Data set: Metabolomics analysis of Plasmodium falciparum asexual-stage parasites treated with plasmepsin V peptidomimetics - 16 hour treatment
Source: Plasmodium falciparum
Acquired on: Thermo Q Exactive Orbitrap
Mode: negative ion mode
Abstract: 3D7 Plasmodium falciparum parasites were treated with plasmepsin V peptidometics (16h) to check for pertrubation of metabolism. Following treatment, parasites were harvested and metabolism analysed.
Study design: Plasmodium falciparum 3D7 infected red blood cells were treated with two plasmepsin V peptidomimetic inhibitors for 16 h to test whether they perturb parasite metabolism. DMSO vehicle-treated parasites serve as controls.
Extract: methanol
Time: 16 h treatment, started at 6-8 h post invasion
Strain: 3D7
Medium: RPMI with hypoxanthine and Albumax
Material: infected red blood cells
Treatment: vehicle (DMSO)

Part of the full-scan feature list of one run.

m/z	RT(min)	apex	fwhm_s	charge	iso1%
903.543	4.08	2.3e5	26	-	-
906.563	4.08	1.3e5	32	-	-
168.962	4.08	5.3e4	21	-	-
379.753	4.08	5.3e4	8	-	-
94.068	4.08	5.2e4	6	-	-
335.133	4.08	5.2e4	16	-	-
957.657	4.08	4.9e4	4	-	-
254.104	4.10	1.8e5	7	-	-
845.646	4.10	1.7e5	22	-	-
544.268	4.10	1.6e5	16	-	-
136.999	4.10	1.5e5	7	-	-
188.957	4.10	1.4e5	7	-	-
785.543	4.10	1.4e5	12	-	-
824.503	4.10	1.3e5	24	-	-
235.170	4.10	1.1e5	11	-	-
112.986	4.12	1.3e5	6	-	-
637.508	4.12	9.5e4	10	-	-
929.554	4.12	5.2e4	4	-	-
371.125	4.13	1.7e5	7	-	-
268.083	4.13	1.7e5	13	-	-
796.565	4.13	1.5e5	19	-	-
387.156	4.13	8.7e4	6	-	-
826.522	4.16	1.1e5	23	-	-
896.600	4.16	5.3e4	8	-	-
169.123	4.18	2.1e5	17	-	-
616.472	4.18	1.3e5	19	-	-
950.542	4.18	8.8e4	9	-	-
871.662	4.19	2.2e5	35	-	-
342.139	4.19	1.2e5	5	-	-
201.113	4.19	5.4e4	6	-	-
613.393	4.22	1.2e5	9	-	-
389.877	4.22	1.1e5	6	-	-
207.139	4.22	5.1e4	12	-	-
327.135	4.24	1.2e5	18	-	-
526.293	4.24	9.0e4	9	-	-
91.289	4.24	7.6e4	14	-	-
90.061	4.25	7.9e4	9	-	-
431.869	4.25	4.9e4	16	-	-
327.117	4.27	1.5e5	8	-	-
424.343	4.27	1.3e5	14	-	-
330.119	4.27	1.1e5	14	-	-
171.066	4.27	8.1e4	25	-	-
716.464	4.27	5.4e4	6	-	-
250.037	4.27	5.0e4	6	-	-
612.390	4.29	3.0e5	18	-	-
173.118	4.29	1.9e5	9	-	-
238.109	4.30	1.4e5	14	-	-
592.310	4.30	1.0e5	13	-	-
401.370	4.30	1.0e5	6	-	-
474.344	4.30	8.4e4	13	-	-
359.125	4.30	7.8e4	16	-	-
143.114	4.30	5.2e4	17	-	-
800.507	4.32	2.5e5	42	-	-
606.339	4.32	2.3e5	16	-	-
119.050	4.32	9.4e4	7	-	-
478.199	4.32	9.4e4	8	-	-
405.766	4.32	5.0e4	11	-	-
570.332	4.33	3.0e5	17	-	-
484.328	4.33	1.8e5	13	-	-
476.278	4.33	1.8e5	14	-	-
604.325	4.33	1.4e5	17	-	-
186.972	4.33	1.0e5	8	-	-
954.570	4.33	9.4e4	7	-	-
780.590	4.33	9.0e4	5	-	-
498.261	4.33	7.9e4	13	-	-
566.293	4.33	7.8e4	11	-	-
862.558	4.33	6.4e4	18	-	-
502.293	4.33	5.0e4	10	-	-
544.309	4.35	2.5e5	15	1	35
540.330	4.35	2.3e5	17	-	-
461.331	4.35	2.1e5	13	-	-
238.596	4.35	1.6e5	6	-	-
480.309	4.35	1.5e5	17	-	-
163.077	4.35	1.3e5	6	-	-
479.298	4.35	1.2e5	10	-	-
570.379	4.35	5.8e4	16	-	-
819.632	4.35	5.2e4	17	-	-
572.342	4.36	1.9e5	19	-	-
437.267	4.36	1.9e5	19	-	-
690.324	4.36	1.9e5	19	1	46
341.115	4.36	1.3e5	8	-	-
459.250	4.36	1.1e5	19	-	-
239.140	4.36	1.1e5	27	-	-
165.041	4.36	1.1e5	10	-	-
487.270	4.36	4.9e4	8	-	-
448.307	4.38	2.6e5	11	1	36
715.472	4.38	2.2e5	11	-	-
666.325	4.38	1.4e5	11	-	-
457.234	4.38	1.1e5	8	-	-
571.338	4.38	1.1e5	6	-	-
426.359	4.38	1.0e5	11	-	-
640.309	4.39	3.0e5	15	1	41
242.176	4.39	2.8e5	8	-	-
581.330	4.39	1.1e5	11	-	-
485.265	4.39	8.7e4	15	-	-
277.018	4.41	2.0e5	10	-	-
474.262	4.41	1.3e5	4	1	23
431.219	4.41	1.3e5	6	-	-
222.077	4.41	1.1e5	6	-	-
436.284	4.41	1.0e5	13	-	-
188.968	4.41	9.6e4	12	-	-
122.983	4.41	8.8e4	10	-	-
746.272	4.41	7.7e4	6	-	-
416.761	4.41	7.3e4	10	-	-
554.310	4.41	4.9e4	16	-	-
526.317	4.42	2.6e5	14	1	36
398.328	4.42	1.9e5	19	-	-
435.252	4.42	1.3e5	8	-	-
298.114	4.42	9.3e4	7	-	-
578.309	4.44	3.0e5	13	1	29
192.067	4.44	2.3e5	18	-	-
409.235	4.44	2.2e5	15	-	-
801.510	4.44	1.0e5	17	-	-
336.105	4.44	8.1e4	6	-	-
823.494	4.44	7.8e4	6	-	-
464.315	4.44	7.7e4	19	-	-
357.083	4.46	2.1e5	8	-	-
542.346	4.46	1.9e5	17	-	-
662.292	4.46	1.8e5	17	-	-
91.177	4.46	1.0e5	10	-	-
271.167	4.47	1.6e5	7	-	-
397.076	4.47	1.3e5	6	-	-
542.309	4.47	1.2e5	11	-	-
684.274	4.47	1.1e5	8	-	-
299.104	4.47	1.1e5	7	-	-
568.364	4.47	9.3e4	5	-	-
353.112	4.49	9.7e4	7	-	-
528.331	4.50	7.7e4	9	-	-
236.106	4.52	7.7e4	6	-	-
667.925	4.53	1.5e5	13	-	-
268.606	4.53	1.0e5	7	-	-
167.108	4.53	9.4e4	7	-	-
262.606	4.53	9.3e4	6	-	-
812.971	4.53	7.0e4	7	2	99
141.092	4.55	1.8e5	21	-	-
823.491	4.55	9.1e4	5	-	-
916.495	4.55	7.5e4	7	-	-
188.917	4.55	6.0e4	10	-	-
271.108	4.56	1.6e5	10	-	-
127.077	4.56	1.3e5	7	-	-
260.590	4.56	1.2e5	5	-	-
224.057	4.56	1.2e5	12	-	-
213.113	4.56	9.0e4	7	-	-
848.518	4.56	8.1e4	6	-	-
153.092	4.56	7.5e4	7	-	-
120.046	4.58	1.9e5	6	-	-
188.957	4.58	1.5e5	20	-	-
405.263	4.58	1.5e5	11	-	-
145.087	4.58	1.3e5	7	-	-
210.041	4.58	9.1e4	9	-	-
122.000	4.58	7.4e4	5	-	-
957.657	4.58	6.8e4	28	-	-
196.062	4.59	2.7e5	8	-	-
667.423	4.59	2.0e5	12	1	61
373.141	4.59	1.5e5	4	-	-
381.203	4.59	1.5e5	10	-	-
526.219	4.59	1.1e5	6	-	-
119.050	4.59	9.4e4	7	-	-
217.043	4.59	6.9e4	4	-	-
91.177	4.59	6.1e4	9	-	-
464.301	4.61	3.1e5	5	1	38
241.145	4.61	2.6e5	4	-	-
154.088	4.61	2.2e5	5	-	-
194.082	4.61	1.2e5	9	-	-
227.092	4.61	1.1e5	4	-	-
783.463	4.61	1.1e5	5	-	-
183.103	4.61	9.2e4	12	-	-
542.214	4.61	5.1e4	6	-	-
495.292	4.63	3.3e5	5	-	-
157.087	4.63	2.8e5	5	-	-
173.082	4.63	2.6e5	6	-	-
193.051	4.63	2.4e5	4	-	-
173.118	4.63	2.4e5	6	-	-
129.056	4.63	2.4e5	6	-	-
171.067	4.63	2.2e5	4	-	-
557.293	4.63	2.1e5	6	-	-
639.344	4.63	1.9e5	6	-	-
189.113	4.63	1.9e5	4	-	-
169.087	4.63	1.8e5	6	-	-
254.591	4.63	1.7e5	6	-	-
569.265	4.63	1.6e5	4	-	-
201.113	4.63	1.6e5	11	-	-
579.275	4.63	1.6e5	3	-	-
847.591	4.63	1.6e5	16	-	-
175.098	4.63	1.2e5	6	-	-
159.103	4.63	1.2e5	6	-	-
159.066	4.63	6.8e4	5	-	-
199.098	4.63	6.7e4	9	-	-
272.113	4.63	6.1e4	5	-	-
246.593	4.63	5.6e4	6	-	-
101.061	4.64	3.2e5	6	-	-
256.083	4.64	3.0e5	4	-	-
306.077	4.64	2.9e5	4	-	-
143.071	4.64	2.7e5	4	-	-
185.082	4.64	2.1e5	4	-	-
227.129	4.64	1.8e5	5	-	-
226.108	4.64	1.5e5	4	-	-
203.093	4.64	1.4e5	5	-	-
198.077	4.64	1.3e5	6	-	-
157.051	4.64	1.1e5	8	-	-
187.061	4.64	1.1e5	4	-	-
215.093	4.64	6.8e4	6	-	-
217.108	4.64	6.7e4	6	-	-
172.098	4.64	6.4e4	5	-	-
329.114	4.64	5.9e4	6	-	-
338.245	4.64	5.6e4	6	-	-
474.236	4.66	1.9e5	4	-	-
122.958	4.66	1.0e5	12	-	-
257.151	4.66	5.6e4	6	-	-
347.864	4.66	5.4e4	10	-	-
124.972	4.67	1.6e5	79	-	-
170.082	4.67	1.1e5	6	-	-
224.166	4.69	2.2e5	8	-	-
169.098	4.69	2.0e5	41	-	-
695.510	4.69	1.5e5	8	-	-
188.968	4.69	1.4e5	8	-	-
228.970	4.69	1.2e5	6	-	-
122.977	4.69	1.1e5	9	-	-
222.915	4.70	1.2e5	17	-	-
261.137	4.70	1.0e5	6	-	-
162.967	4.70	9.4e4	10	-	-
613.300	4.70	8.4e4	14	-	-
714.510	4.72	2.6e5	32	1	41
101.989	4.72	1.6e5	73	-	-
156.943	4.72	1.4e5	13	-	-
143.035	4.72	1.0e5	20	-	-
188.911	4.73	1.9e5	6	-	-
379.889	4.73	8.2e4	24	-	-
96.970	4.73	5.1e4	27	-	-
699.499	4.75	8.3e4	5	-	-
269.928	4.75	7.7e4	22	-	-
190.054	4.76	1.5e5	18	-	-
314.919	4.76	1.4e5	69	-	-
643.798	4.76	1.4e5	4	-	-
122.976	4.76	1.2e5	13	-	-
741.527	4.76	9.1e4	11	-	-
700.531	4.78	1.4e5	4	-	-
188.954	4.80	2.0e5	76	-	-
359.125	4.80	1.9e5	15	-	-
983.672	4.80	9.2e4	7	-	-
179.059	4.81	9.2e4	13	-	-
173.045	4.81	7.7e4	9	-	-
931.693	4.81	7.3e4	7	-	-
122.980	4.81	6.1e4	6	-	-
357.907	4.81	4.9e4	11	-	-
334.918	4.84	5.1e4	15	-	-
123.902	4.86	1.9e5	50	-	-
164.964	4.86	9.2e4	5	-	-
377.135	4.86	8.9e4	6	-	-
864.724	4.86	8.3e4	6	-	-
548.827	4.86	7.3e4	7	-	-
524.869	4.87	1.1e5	3	-	-
508.836	4.87	8.5e4	10	-	-
116.934	4.87	8.4e4	5	-	-
296.908	4.89	2.8e5	85	-	-
188.911	4.89	1.6e5	14	-	-
485.854	4.89	1.2e5	4	-	-
122.952	4.89	1.1e5	5	-	-
723.515	4.89	9.2e4	7	-	-
732.094	4.89	7.3e4	5	-	-
102.990	4.90	1.5e5	31	-	-
610.826	4.90	1.0e5	9	-	-
719.764	4.90	9.0e4	7	-	-
614.802	4.92	1.1e5	12	-	-
206.047	4.92	1.0e5	7	-	-
141.982	4.92	9.7e4	7	-	-
601.806	4.94	1.2e5	9	-	-
228.901	4.94	8.2e4	5	-	-
142.982	4.95	1.1e5	4	-	-
188.957	4.97	2.4e5	99	-	-
168.962	4.97	1.2e5	11	-	-
122.985	4.97	8.5e4	9	-	-
674.798	4.97	8.3e4	25	-	-
506.871	4.97	5.1e4	24	-	-
185.971	4.98	2.5e5	121	-	-
188.925	4.98	2.0e5	102	-	-
791.597	4.98	8.4e4	9	-	-
870.588	4.98	7.9e4	11	-	-
402.872	5.00	2.6e5	108	-	-
188.922	5.00	2.5e5	128	-	-
100.979	5.00	1.2e5	40	-	-
557.842	5.00	1.1e5	4	-	-
145.979	5.01	1.6e5	107	-	-
303.910	5.01	1.4e5	5	-	-
100.993	5.01	7.8e4	9	-	-
117.929	5.01	7.5e4	20	-	-
123.971	5.03	2.3e5	102	-	-
188.906	5.03	1.5e5	9	-	-
206.047	5.03	1.0e5	13	-	-
515.850	5.03	9.9e4	7	-	-
122.977	5.04	1.5e5	18	-	-
441.891	5.04	7.1e4	34	-	-
188.972	5.06	2.1e5	20	-	-
122.983	5.06	1.7e5	8	-	-
122.958	5.06	1.6e5	31	-	-
100.998	5.06	1.1e5	10	-	-
354.053	5.06	6.8e4	11	-	-
441.864	5.08	1.5e5	78	-	-
188.962	5.08	1.4e5	38	-	-
207.954	5.09	3.3e5	101	-	-
208.954	5.09	2.0e5	111	-	-
507.835	5.09	1.7e5	76	-	-
295.405	5.09	1.6e5	9	-	-
228.913	5.09	1.4e5	46	-	-
789.406	5.09	1.2e5	4	-	-
227.202	5.09	9.0e4	7	-	-
100.996	5.09	8.4e4	11	-	-
736.799	5.09	7.2e4	5	-	-
313.918	5.11	2.5e5	102	-	-
621.816	5.11	1.0e5	15	-	-
767.416	5.11	9.3e4	10	-	-
705.798	5.11	7.8e4	7	-	-
328.879	5.11	7.0e4	33	-	-
228.908	5.12	1.9e5	67	-	-
377.983	5.12	9.0e4	6	-	-
144.046	5.12	7.7e4	22	-	-
547.828	5.12	7.7e4	5	-	-
91.638	5.12	5.6e4	4	-	-
580.316	5.14	6.9e4	5	-	-
590.815	5.15	2.4e5	74	-	-
167.961	5.15	2.0e5	82	-	-
696.779	5.15	1.1e5	8	-	-
838.562	5.15	7.1e4	37	-	-
186.972	5.17	1.7e5	78	-	-
303.909	5.17	1.2e5	22	-	-
122.977	5.17	1.2e5	18	-	-
294.938	5.17	1.2e5	51	-	-
188.916	5.17	1.1e5	29	-	-
473.859	5.17	1.1e5	23	-	-
125.900	5.17	1.1e5	13	-	-
700.530	5.17	1.1e5	14	-	-
228.901	5.17	1.0e5	24	-	-
485.853	5.17	9.8e4	11	-	-
420.877	5.19	1.1e5	6	-	-
905.561	5.20	8.9e4	16	-	-
122.956	5.20	8.9e4	16	-	-
719.266	5.20	6.8e4	13	-	-
146.980	5.22	1.3e5	19	-	-
610.825	5.22	1.1e5	33	-	-
357.908	5.22	6.9e4	27	-	-
389.877	5.23	3.1e5	174	-	-
537.833	5.25	1.3e5	9	-	-
515.851	5.25	1.2e5	6	-	-
256.236	5.25	1.0e5	10	-	-
663.807	5.25	9.8e4	13	-	-
812.542	5.28	1.2e5	13	-	-
732.095	5.28	1.0e5	9	-	-
926.539	5.28	7.4e4	17	-	-
270.929	5.28	6.7e4	4	-	-
791.595	5.30	8.9e4	6	-	-
170.997	5.30	7.7e4	9	-	-
188.907	5.31	1.6e5	6	-	-
228.888	5.31	1.1e5	6	-	-
767.417	5.31	9.4e4	6	-	-
931.697	5.31	8.7e4	14	-	-
91.638	5.31	5.2e4	9	-	-
273.925	5.33	1.0e5	9	-	-
228.976	5.33	9.5e4	9	-	-
970.688	5.33	8.7e4	16	-	-
580.815	5.33	7.0e4	5	-	-
274.926	5.33	6.4e4	17	-	-
701.523	5.34	6.8e4	10	-	-
294.958	5.34	6.1e4	12	-	-
902.538	5.34	5.9e4	9	-	-
295.406	5.36	1.7e5	18	-	-
250.037	5.36	9.6e4	9	-	-
334.855	5.36	7.3e4	10	-	-
348.388	5.38	3.1e5	174	-	-
866.720	5.38	7.0e4	8	-	-
228.894	5.39	1.5e5	12	-	-
122.952	5.39	9.9e4	12	-	-
786.533	5.39	7.6e4	7	-	-
833.516	5.39	6.8e4	8	-	-
163.964	5.41	8.5e4	9	-	-
719.765	5.42	8.1e4	15	-	-
822.756	5.42	6.6e4	7	-	-
801.511	5.42	6.5e4	30	-	-
872.666	5.42	5.6e4	8	-	-
184.951	5.42	5.6e4	11	-	-
227.202	5.44	8.3e4	8	-	-
1003.674	5.44	6.4e4	7	-	-
188.967	5.45	1.2e5	16	-	-
485.854	5.45	9.2e4	16	-	-
122.981	5.45	8.4e4	11	-	-
188.908	5.47	1.7e5	11	-	-
647.620	5.49	1.1e5	11	1	64
164.964	5.49	1.0e5	7	-	-
269.928	5.49	7.7e4	9	-	-
122.958	5.50	1.2e5	17	-	-
116.934	5.50	9.5e4	19	-	-
674.799	5.50	8.4e4	11	-	-
769.774	5.50	7.2e4	11	-	-
845.727	5.50	6.5e4	11	-	-
557.843	5.50	6.0e4	11	-	-
442.864	5.52	1.4e5	93	-	-
188.962	5.52	1.3e5	9	-	-
789.405	5.52	1.2e5	5	-	-
206.930	5.52	7.2e4	15	-	-
838.062	5.52	6.8e4	9	-	-
495.841	5.53	1.2e5	10	-	-
